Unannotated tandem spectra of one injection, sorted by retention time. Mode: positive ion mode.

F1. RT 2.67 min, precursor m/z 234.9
         M/Z    intensity
       114.9          315
       130.0          275
       141.0          255
       165.9          270
       183.9          260
       191.3          285
       198.9         1000
       216.9          730
       218.9          300
       235.0          450

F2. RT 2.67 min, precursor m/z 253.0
         M/Z    intensity
        94.3          288
       180.9          358
       198.9          642
       216.9          688
       218.9          279
       223.9          258
       235.0         1000
       235.9          267
       236.9          262
       253.0          367

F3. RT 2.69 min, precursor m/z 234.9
         M/Z    intensity
       132.9          316
       140.9          322
       150.9          351
       176.9          299
       180.9          506
       183.9          379
       198.9         1000
       200.9          305
       216.9          678
       235.0          517

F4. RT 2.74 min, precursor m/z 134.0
         M/Z    intensity
        49.8          231
        90.0          314
        98.0          244
        98.5          404
       114.0          282
       116.9          295
       120.9          244
       123.0          378
       125.0          564
       134.0         1000

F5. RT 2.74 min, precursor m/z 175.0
         M/Z    intensity
       105.9          248
       117.0          248
       125.0          252
       132.4          332
       134.0          287
       139.0          678
       155.6          277
       157.0         1000
       158.0          277
       175.0          658

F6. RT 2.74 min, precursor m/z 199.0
         M/Z    intensity
       116.9          289
       125.2          355
       134.9          472
       135.9          322
       139.0          628
       140.0          372
       150.9          294
       157.0          517
       175.0         1000
       177.0          478

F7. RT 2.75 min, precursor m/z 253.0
         M/Z    intensity
       100.3          189
       167.4          212
       180.9          267
       198.9          549
       216.9          853
       218.9          192
       234.9         1000
       235.9          270
       236.9          267
       252.9          228

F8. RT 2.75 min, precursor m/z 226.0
         M/Z    intensity
        67.8          490
       121.0          816
       135.0          449
       139.0          449
       157.0         1000
       167.0          418
       167.9          469
       175.0          418
       175.0          408
       185.9          602

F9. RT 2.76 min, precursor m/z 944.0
         M/Z    intensity
       225.6          198
       448.3          208
       498.6          193
       579.3          302
       585.0          189
       721.9          226
       839.7          189
       902.0          241
       944.0         1000
       944.1          283

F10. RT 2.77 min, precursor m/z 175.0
         M/Z    intensity
        84.3          331
        89.0          325
        98.0          391
       125.0          361
       134.5          438
       139.0         1000
       143.0          396
       157.0          461
       164.0          355
       175.0         1000

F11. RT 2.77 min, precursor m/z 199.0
         M/Z    intensity
       112.0          235
       121.0          296
       122.9          361
       139.0          430
       157.0          443
       159.0          239
       166.8          257
       175.0         1000
       176.0          261
       177.0          417

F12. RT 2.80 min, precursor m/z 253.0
         M/Z    intensity
       148.6          203
       180.9          265
       198.9         1000
       199.9          175
       208.4          203
       216.9          391
       234.9          941
       237.0          255
       237.0          185
       253.0          311

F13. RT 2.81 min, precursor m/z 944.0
         M/Z    intensity
       136.0          228
       396.8          217
       521.9          185
       645.2          201
       748.5          261
       781.1          342
       790.0          212
       827.2          201
       944.0         1000
       944.2          212

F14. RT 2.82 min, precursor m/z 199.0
         M/Z    intensity
       104.5          342
       116.9          837
       139.0          446
       141.0          516
       157.0         1000
       159.0          391
       175.0          826
       176.0          315
       177.0          451
       193.0          315

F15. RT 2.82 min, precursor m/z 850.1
         M/Z    intensity
       240.0          256
       498.8          294
       564.0          294
       626.7          283
       627.9          250
       696.0          278
       807.9          256
       808.0         1000
       808.1          406
       809.0          411

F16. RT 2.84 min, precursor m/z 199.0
         M/Z    intensity
        94.9          208
       139.0          522
       140.0          408
       157.0          645
       175.0         1000
       175.0          229
       176.0          212
       177.0          326
       180.9          233
       193.0          229

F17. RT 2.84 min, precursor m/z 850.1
         M/Z    intensity
       155.0          244
       255.0          323
       389.0          224
       430.0          244
       564.0          214
       644.4          239
       676.0          393
       696.0          239
       808.0         1000
       808.2          308

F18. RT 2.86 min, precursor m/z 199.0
         M/Z    intensity
       120.9          183
       134.9          266
       139.0          685
       139.0          349
       141.0          474
       157.0          633
       158.0          273
       159.0          349
       174.0          232
       175.0         1000

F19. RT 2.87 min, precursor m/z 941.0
         M/Z    intensity
       171.0          778
       173.1          704
       451.5         1000
       480.5          852
       639.7          759
       740.2          611
       760.6          778
       818.6          537
       852.1          722
       923.7          722

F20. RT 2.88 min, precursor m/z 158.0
         M/Z    intensity
        98.0          281
       107.0         1000
       109.5          210
       112.5          272
       116.0          295
       120.9          366
       125.0          438
       134.0          201
       136.0          447
       143.0          433

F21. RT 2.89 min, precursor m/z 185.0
         M/Z    intensity
        55.5          384
       107.0          377
       118.9          384
       120.9          358
       125.0         1000
       127.0          352
       143.0          377
       143.0          352
       154.0          358
       164.0          365

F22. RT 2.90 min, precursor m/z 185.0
         M/Z    intensity
        89.0          419
       107.0          581
       116.0          512
       125.0          921
       132.8          320
       134.0          576
       134.5          705
       134.9          547
       143.0         1000
       153.0          384

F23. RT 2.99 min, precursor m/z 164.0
         M/Z    intensity
        90.0          550
        98.0          880
       107.0          620
       114.0          590
       116.0          660
       128.9          620
       134.0         1000
       143.0          520
       146.0          540
       157.0          510

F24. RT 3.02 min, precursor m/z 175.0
         M/Z    intensity
       134.0          280
       138.9         1000
       141.0          275
       143.0          308
       147.0          324
       157.0          412
       158.0          297
       159.0          275
       169.0          302
       175.0          780

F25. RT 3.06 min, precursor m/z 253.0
         M/Z    intensity
       136.9          324
       182.9          319
       196.9          313
       198.9         1000
       200.9          589
       216.9          611
       234.9          648
       236.0          530
       237.0          346
       253.0          346

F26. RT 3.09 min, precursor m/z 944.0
         M/Z    intensity
        84.8          294
       296.3          299
       312.5          288
       377.5          266
       442.5          249
       443.0          288
       451.5          367
       498.5          356
       902.0          237
       944.0         1000

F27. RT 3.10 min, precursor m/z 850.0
         M/Z    intensity
       143.0          226
       483.0          184
       505.0          188
       527.8          193
       560.4          188
       608.4          184
       808.0         1000
       808.9          188
       809.0          243
       809.0          222

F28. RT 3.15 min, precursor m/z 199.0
         M/Z    intensity
       121.0          292
       121.1          292
       139.0         1000
       139.0          508
       139.8          292
       157.0          651
       158.0          338
       159.0          446
       175.0          769
       177.0          779

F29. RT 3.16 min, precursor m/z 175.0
         M/Z    intensity
        50.0          420
       100.9          471
       107.5          398
       116.9          464
       121.0          391
       139.0          543
       141.0          391
       157.0         1000
       159.0          761
       175.0          587

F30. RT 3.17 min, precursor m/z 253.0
         M/Z    intensity
       175.0          312
       180.9          307
       185.9          293
       198.9          654
       207.4          273
       215.9          332
       216.9          566
       235.0         1000
       236.0          488
       253.0          327

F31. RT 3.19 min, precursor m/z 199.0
         M/Z    intensity
       114.7          302
       121.0          324
       139.0          319
       139.9          363
       141.0          379
       157.0          566
       159.0          522
       160.9          297
       175.0          467
       177.0         1000

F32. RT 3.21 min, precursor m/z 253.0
         M/Z    intensity
        80.5          333
       166.9          318
       173.2          323
       173.6          354
       180.9          333
       198.9         1000
       216.9          779
       217.9          379
       234.9          918
       235.0          313

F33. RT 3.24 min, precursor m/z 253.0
         M/Z    intensity
        77.4          313
        94.3          226
       119.4          230
       198.9          539
       200.9          283
       216.9          400
       222.4          365
       234.9         1000
       236.9          300
       253.0          361

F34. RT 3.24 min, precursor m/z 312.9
         M/Z    intensity
        84.6          198
       140.9          194
       223.0          205
       225.2          194
       225.4          209
       258.9          289
       276.9         1000
       286.9          183
       291.9          198
       295.9          297

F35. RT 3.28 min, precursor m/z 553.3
         M/Z    intensity
       101.1          682
       127.1          580
       129.1          852
       141.1          489
       168.1          500
       171.1          597
       268.1         1000
       382.7          875
       383.2          534
       466.2          540

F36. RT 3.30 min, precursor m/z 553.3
         M/Z    intensity
       116.0          355
       118.0          457
       127.1          548
       129.1         1000
       155.1          812
       277.6          387
       382.7          699
       399.3          344
       493.2          382
       532.1          344

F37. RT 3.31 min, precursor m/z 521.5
         M/Z    intensity
       127.1          574
       187.0          673
       268.0          535
       312.5          574
       313.9          574
       321.9          891
       348.5          940
       395.5         1000
       454.0          594
       454.9          653

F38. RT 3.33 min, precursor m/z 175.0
         M/Z    intensity
        51.6          350
        71.2          318
        77.8          312
       104.9          357
       116.0          376
       125.0          388
       134.0          408
       139.0          796
       157.0         1000
       175.0          879

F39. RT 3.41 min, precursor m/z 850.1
         M/Z    intensity
       164.0          176
       172.0          172
       366.2          182
       390.1          203
       633.7          216
       671.7          193
       676.0          179
       803.4          172
       808.0         1000
       809.0          226

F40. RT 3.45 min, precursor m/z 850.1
         M/Z    intensity
       244.1          169
       244.1          192
       345.6          181
       407.3          188
       492.2          177
       564.0          173
       595.8          185
       676.0          296
       808.0         1000
       809.0          200

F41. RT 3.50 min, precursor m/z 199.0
         M/Z    intensity
       108.1          252
       120.9          367
       123.0          505
       139.0         1000
       149.1          291
       157.0          690
       175.0          362
       177.0          605
       181.1          257
       198.9          248

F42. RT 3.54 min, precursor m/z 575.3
         M/Z    intensity
       120.1          520
       127.1          872
       131.1          357
       143.1          322
       171.1         1000
       171.1          361
       242.1          344
       284.1          414
       454.2          516
       472.7          357

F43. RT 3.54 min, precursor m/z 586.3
         M/Z    intensity
       143.1          584
       171.1          808
       178.1          454
       233.6          562
       240.1          469
       266.2          408
       416.7         1000
       464.2          584
       549.2          523
       560.2          438

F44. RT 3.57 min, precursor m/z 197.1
         M/Z    intensity
       120.8          367
       123.0          483
       139.0         1000
       141.0          367
       157.0          796
       158.0          388
       159.0          605
       175.0          571
       187.0          367
       191.0          340

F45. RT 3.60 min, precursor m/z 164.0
         M/Z    intensity
       110.9          109
       113.0          383
       116.0          375
       116.5          500
       120.0          273
       123.0          492
       125.0          422
       134.0         1000
       134.9          234
       135.0          406

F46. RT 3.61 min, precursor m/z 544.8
         M/Z    intensity
       129.1          447
       143.1         1000
       171.1          782
       177.1          571
       296.1          376
       321.5          371
       339.5          830
       386.5          418
       392.4          418
       515.2          376

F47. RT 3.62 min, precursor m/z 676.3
         M/Z    intensity
        46.3          294
       163.1          305
       195.1          288
       261.1          288
       272.0          311
       358.2          345
       474.9          305
       580.2          328
       598.8          384
       676.2         1000

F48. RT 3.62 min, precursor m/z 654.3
         M/Z    intensity
        66.6          553
        80.2          631
       169.1          675
       227.1          833
       316.1          509
       331.2          631
       378.6          535
       512.5          579
       615.5          597
       654.3         1000

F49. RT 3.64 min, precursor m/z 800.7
         M/Z    intensity
       127.1          682
       181.1          508
       217.1          561
       256.1         1000
       311.2          470
       312.2          500
       342.2          538
       409.2          470
       564.3          614
       581.6          477

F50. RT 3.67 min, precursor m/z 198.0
         M/Z    intensity
        58.3          222
       114.0          194
       121.0          274
       122.9          337
       139.0          194
       157.0         1000
       165.0          206
       175.0          742
       176.0          202
       195.0          202

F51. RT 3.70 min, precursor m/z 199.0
         M/Z    intensity
        60.0          474
       107.0          448
       121.0          543
       122.9          638
       134.9          440
       139.0         1000
       141.0          552
       155.0          491
       157.0          845
       158.0          440

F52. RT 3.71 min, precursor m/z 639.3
         M/Z    intensity
       143.1          710
       155.1          883
       171.1         1000
       183.1          667
       183.2          729
       285.1          599
       496.7          716
       555.3          673
       612.3          704
       613.3          629

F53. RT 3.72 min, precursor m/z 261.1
         M/Z    intensity
        99.0          508
       128.0          398
       184.0          422
       187.1          438
       188.1          500
       189.9          453
       193.9          430
       198.9          555
       210.9          445
       236.9         1000

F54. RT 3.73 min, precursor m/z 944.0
         M/Z    intensity
       502.2          571
       567.3          357
       584.3          315
       604.5          345
       755.6          333
       815.5          310
       850.7          345
       856.4          333
       915.7          339
       944.0         1000

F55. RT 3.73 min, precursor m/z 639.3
         M/Z    intensity
       155.1          492
       171.1          697
       183.2          449
       312.2          454
       425.2          335
       440.2          508
       442.2          362
       497.3          443
       555.3          557
       612.3         1000

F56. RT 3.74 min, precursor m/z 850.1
         M/Z    intensity
        48.9          342
        92.4          342
       217.1          348
       442.8          354
       499.2          342
       552.2          354
       667.7          342
       730.6          439
       808.0         1000
       839.7          408

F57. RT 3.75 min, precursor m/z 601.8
         M/Z    intensity
       129.1          423
       147.1          634
       159.1          584
       286.1          599
       301.2         1000
       371.2          549
       378.6          423
       395.8          423
       414.2          627
       452.8          591

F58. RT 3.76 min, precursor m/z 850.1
         M/Z    intensity
       109.4          398
       114.1          436
       127.1          406
       155.1          406
       283.1          436
       396.2          489
       565.2          428
       772.8          406
       808.0         1000
       809.0          586

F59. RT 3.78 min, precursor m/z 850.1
         M/Z    intensity
       527.7          292
       587.7          286
       676.0          346
       696.0          303
       716.8          341
       808.0         1000
       809.0          351
       810.0          313
       821.9          319
       849.8          384

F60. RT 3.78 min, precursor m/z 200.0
         M/Z    intensity
        81.1          571
        81.6          571
       101.9          541
       120.9         1000
       122.9          857
       139.0          582
       139.2          612
       153.0          663
       175.0          704
       177.0          939

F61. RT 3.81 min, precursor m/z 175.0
         M/Z    intensity
        84.8          494
       112.0          571
       121.0          450
       127.0          483
       134.0          461
       138.9         1000
       157.0          780
       158.0          527
       159.0          527
       175.0          769

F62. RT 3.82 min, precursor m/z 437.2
         M/Z    intensity
       151.1          403
       165.6          410
       183.1          396
       232.1          403
       301.1          396
       308.6          396
       310.8          403
       317.2          396
       429.2          532
       437.2         1000

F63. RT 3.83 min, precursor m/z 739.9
         M/Z    intensity
        73.6          516
       189.1         1000
       189.1          556
       220.1          476
       244.1          532
       261.5          444
       268.1          730
       356.7          468
       418.0          476
       588.7          476

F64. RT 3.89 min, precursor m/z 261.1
         M/Z    intensity
        73.8          222
       103.1          474
       114.1          265
       119.1          261
       120.1         1000
       148.1          239
       165.0          226
       170.1          577
       171.1          244
       235.9          376

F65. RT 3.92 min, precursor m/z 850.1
         M/Z    intensity
       143.1          284
       153.1          222
       168.4          226
       256.4          284
       424.7          247
       493.3          251
       541.3          247
       676.0          376
       808.0         1000
       809.0          272

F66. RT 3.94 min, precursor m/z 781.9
         M/Z    intensity
       183.1          496
       183.1          496
       286.1          579
       327.1          451
       443.6          436
       496.8          459
       497.3          474
       612.3         1000
       714.7          466
       757.3          466

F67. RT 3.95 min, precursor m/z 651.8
         M/Z    intensity
        50.6          192
       171.1          579
       188.1          202
       256.2          209
       260.1         1000
       285.2          188
       290.1          414
       337.6          185
       483.3          226
       527.3          260

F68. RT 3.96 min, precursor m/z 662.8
         M/Z    intensity
       127.0          428
       143.1         1000
       155.1          517
       171.1          619
       173.1          932
       261.1          463
       282.1          435
       433.4          456
       475.2          435
       499.7          497

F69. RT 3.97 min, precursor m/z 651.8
         M/Z    intensity
       143.1          292
       171.1          408
       173.1          314
       228.1          217
       244.1          238
       260.1         1000
       261.1          329
       454.2          238
       467.2          260
       489.2          224

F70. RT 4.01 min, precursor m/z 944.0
         M/Z    intensity
       147.1          307
       242.1          279
       394.2          302
       523.7          313
       648.8          291
       656.8          341
       758.8          302
       807.1          302
       872.4          262
       944.0         1000

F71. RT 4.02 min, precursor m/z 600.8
         M/Z    intensity
       143.1          951
       171.1          637
       173.1         1000
       189.1          804
       242.1          873
       298.8          598
       371.2          735
       417.8          676
       426.3          627
       513.2          676

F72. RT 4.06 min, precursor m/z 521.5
         M/Z    intensity
       151.0          707
       169.0          626
       227.9          818
       229.9          667
       237.0          737
       248.9          818
       320.9          778
       321.9          677
       446.1          657
       454.0         1000

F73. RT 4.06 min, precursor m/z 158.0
         M/Z    intensity
        61.3          260
        75.0          286
        89.0          734
        98.0          318
       116.9          286
       125.0         1000
       134.0          455
       134.9          338
       140.8          325
       143.0          435

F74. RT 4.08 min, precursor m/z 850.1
         M/Z    intensity
       316.0          281
       335.0          309
       408.1          287
       574.7          309
       594.7          320
       656.0          309
       676.0          393
       795.0          365
       808.0         1000
       809.0          506

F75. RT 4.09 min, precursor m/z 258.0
         M/Z    intensity
        76.1          445
        81.2          391
       107.0          391
       116.3          414
       141.0          648
       198.9          555
       216.9          727
       218.9          656
       234.9          594
       236.9         1000

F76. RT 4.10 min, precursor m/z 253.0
         M/Z    intensity
       121.0          272
       167.0          312
       175.4          243
       187.6          267
       194.5          248
       198.9          248
       216.9          822
       218.9          277
       234.9         1000
       235.9          282

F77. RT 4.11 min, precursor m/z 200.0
         M/Z    intensity
        67.0          327
       121.0          321
       122.9          382
       131.7          345
       139.0          758
       141.0          533
       157.0         1000
       158.0          303
       175.0          552
       177.0          509

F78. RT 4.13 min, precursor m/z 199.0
         M/Z    intensity
       120.5          346
       121.0          815
       139.0          776
       140.0          307
       144.4          324
       157.0          749
       159.0          531
       175.0         1000
       177.0          682
       194.9          413

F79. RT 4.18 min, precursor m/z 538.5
         M/Z    intensity
       175.0          430
       204.1          437
       277.2          459
       309.1          459
       330.5          437
       339.5          830
       368.5          771
       386.5         1000
       395.5          926
       452.0          444

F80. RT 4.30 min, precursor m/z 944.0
         M/Z    intensity
       327.2          385
       339.5          369
       451.5          362
       525.4          415
       625.3          377
       764.3          392
       793.7          369
       903.4          454
       944.0          608
       944.0         1000

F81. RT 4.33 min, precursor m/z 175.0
         M/Z    intensity
       108.0          263
       112.5          241
       121.0          241
       125.0          232
       134.0          268
       138.9         1000
       140.0          228
       143.9          276
       155.0          294
       175.0          368

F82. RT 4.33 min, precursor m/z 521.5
         M/Z    intensity
        84.6          646
       212.9          646
       264.5          658
       297.7          671
       309.8          709
       313.0          684
       320.8          797
       339.9         1000
       342.9          772
       357.9          709

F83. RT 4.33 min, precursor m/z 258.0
         M/Z    intensity
       128.9          287
       194.9          204
       198.9          265
       200.9          265
       200.9          326
       216.9         1000
       218.9          227
       234.9          215
       236.9          458
       252.9          563

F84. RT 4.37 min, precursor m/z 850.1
         M/Z    intensity
       193.1          183
       544.0          191
       575.2          187
       676.0          315
       683.8          295
       719.3          203
       800.8          228
       808.0         1000
       809.0          245
       809.2          224

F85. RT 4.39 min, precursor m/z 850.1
         M/Z    intensity
       225.0          218
       299.0          208
       452.0          398
       452.9          222
       567.9          259
       676.0          356
       691.4          259
       694.0          213
       784.8          241
       808.0         1000

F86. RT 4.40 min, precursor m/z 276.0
         M/Z    intensity
        99.7          301
       140.9          312
       180.9          306
       189.0          318
       198.9          572
       199.9          283
       209.9          277
       234.9         1000
       237.0          289
       253.0          405

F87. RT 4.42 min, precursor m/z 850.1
         M/Z    intensity
       248.9          236
       287.0          214
       300.1          245
       307.1          345
       325.1          223
       661.8          236
       676.0          245
       713.2          264
       808.0         1000
       809.0          336

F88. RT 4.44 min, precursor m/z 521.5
         M/Z    intensity
        95.0          327
       229.9          545
       247.9          394
       261.1          339
       292.5         1000
       321.5          479
       321.5          364
       340.5          418
       392.8          339
       456.2          370

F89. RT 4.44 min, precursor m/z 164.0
         M/Z    intensity
        89.0          545
       107.0         1000
       107.5          573
       116.0          527
       122.0          391
       125.0          382
       127.9          436
       142.1          600
       143.0          573
       152.9          518

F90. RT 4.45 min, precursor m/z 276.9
         M/Z    intensity
        96.9          548
       152.9          516
       157.4          505
       193.9          559
       198.9          559
       199.9          645
       201.9          516
       216.9          753
       235.0         1000
       238.0          538

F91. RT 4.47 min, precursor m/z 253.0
         M/Z    intensity
       104.1          260
       175.0          286
       180.9          292
       198.9          254
       199.0          308
       210.0          276
       216.9          551
       235.0         1000
       236.0          265
       237.0          303

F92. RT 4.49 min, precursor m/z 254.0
         M/Z    intensity
       194.9          263
       198.9          252
       198.9          439
       209.9          273
       216.0          247
       216.8          333
       216.9         1000
       234.9          434
       236.0          348
       251.9          252

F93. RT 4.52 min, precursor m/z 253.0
         M/Z    intensity
       180.9          771
       198.9         1000
       199.9          319
       216.9          488
       216.9          452
       217.0          832
       221.9          313
       229.2          337
       235.0          994
       253.0          693

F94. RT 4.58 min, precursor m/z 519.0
         M/Z    intensity
        95.0          452
       230.0         1000
       302.5          654
       303.1          481
       329.5          529
       330.5          702
       366.9          490
       381.9          471
       453.9          452
       462.0          519

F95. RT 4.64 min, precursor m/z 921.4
         M/Z    intensity
       250.9          139
       433.9          162
       454.9          169
       546.0          136
       566.0          375
       567.0          150
       676.0          161
       678.0          802
       790.0         1000
       791.0          286

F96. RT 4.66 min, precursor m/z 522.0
         M/Z    intensity
        52.1          774
        95.0         1000
        95.1          581
       342.9          731
       349.0          613
       383.8          602
       386.5          613
       427.8          667
       435.8          699
       436.2          613

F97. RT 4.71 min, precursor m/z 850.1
         M/Z    intensity
       156.7          301
       347.1          307
       391.5          307
       582.5          350
       598.8          301
       636.0          325
       676.0          294
       808.0         1000
       808.1          301
       810.0          319

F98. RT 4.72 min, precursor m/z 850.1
         M/Z    intensity
       176.0          241
       245.1          287
       452.0          270
       542.2          253
       650.3          287
       656.0          247
       676.0          270
       703.7          259
       808.0         1000
       809.0          299

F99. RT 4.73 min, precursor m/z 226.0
         M/Z    intensity
       121.0          689
       138.2          444
       140.0          456
       141.0          900
       147.0          567
       157.0         1000
       167.0          500
       177.0          444
       185.0          367
       200.9          600

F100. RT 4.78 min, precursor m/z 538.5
         M/Z    intensity
        73.1          589
       172.1          547
       330.5          979
       339.5          621
       346.4          600
       395.5         1000
       407.0          684
       427.9          684
       451.5          558
       453.9          695

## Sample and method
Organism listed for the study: Actinomyces
MS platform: maXis
Project: ICBG Stuffs Upload
Keywords: proteomics
Accession: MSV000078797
